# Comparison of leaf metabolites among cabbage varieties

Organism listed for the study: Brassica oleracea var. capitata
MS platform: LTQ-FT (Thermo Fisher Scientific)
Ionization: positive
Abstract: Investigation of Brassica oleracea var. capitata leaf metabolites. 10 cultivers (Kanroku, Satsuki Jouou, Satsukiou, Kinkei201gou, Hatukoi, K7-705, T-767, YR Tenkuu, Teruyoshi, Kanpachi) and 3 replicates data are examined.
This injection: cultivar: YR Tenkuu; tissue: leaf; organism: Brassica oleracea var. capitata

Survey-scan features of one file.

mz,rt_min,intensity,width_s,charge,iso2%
537.149,42.09,7.5e3,21,-,-
695.463,42.12,1.1e4,23,-,-
540.926,42.12,6.2e3,19,-,-
811.919,42.15,2.9e4,84,-,-
812.417,42.15,9.6e3,12,-,-
376.051,42.15,5.1e3,23,-,-
382.029,42.18,2.6e4,13,-,-
811.440,42.18,6.2e3,21,-,-
327.271,42.25,1.3e4,15,-,-
601.349,42.25,1.3e4,17,-,-
546.278,42.25,9.7e3,15,-,-
449.266,42.28,2.3e4,40,-,-
338.334,42.28,1.4e4,42,-,-
311.994,42.28,1.3e4,46,-,-
343.266,42.28,8.2e3,44,-,-
266.232,42.31,3.3e4,27,-,-
603.365,42.31,1.6e4,27,-,-
522.355,42.31,1.4e4,17,-,-
610.211,42.31,1.1e4,42,-,-
609.237,42.31,1.1e4,40,-,-
339.345,42.37,1.9e4,9,-,-
235.036,42.37,1.7e4,8,-,-
1124.754,42.37,9.3e3,42,-,-
308.000,42.44,2.7e4,36,-,-
1495.780,42.44,1.9e4,135,-,-
383.367,42.44,1.7e4,49,-,-
810.452,42.44,9.8e3,53,-,-
309.997,42.47,2.6e4,34,-,-
541.615,42.47,1.4e4,17,-,-
726.345,42.50,1.8e4,10,-,-
1104.703,42.50,1.2e4,19,-,-
391.283,42.50,8.7e3,21,-,-
540.622,42.53,1.3e4,19,-,-
480.156,42.56,1.8e4,40,-,-
812.419,42.56,8.4e3,17,-,-
541.281,42.60,3.5e4,25,-,-
779.434,42.60,1.8e4,53,-,-
780.545,42.60,1.2e4,17,-,-
811.902,42.60,1.0e4,87,-,-
249.206,42.63,1.7e4,34,-,-
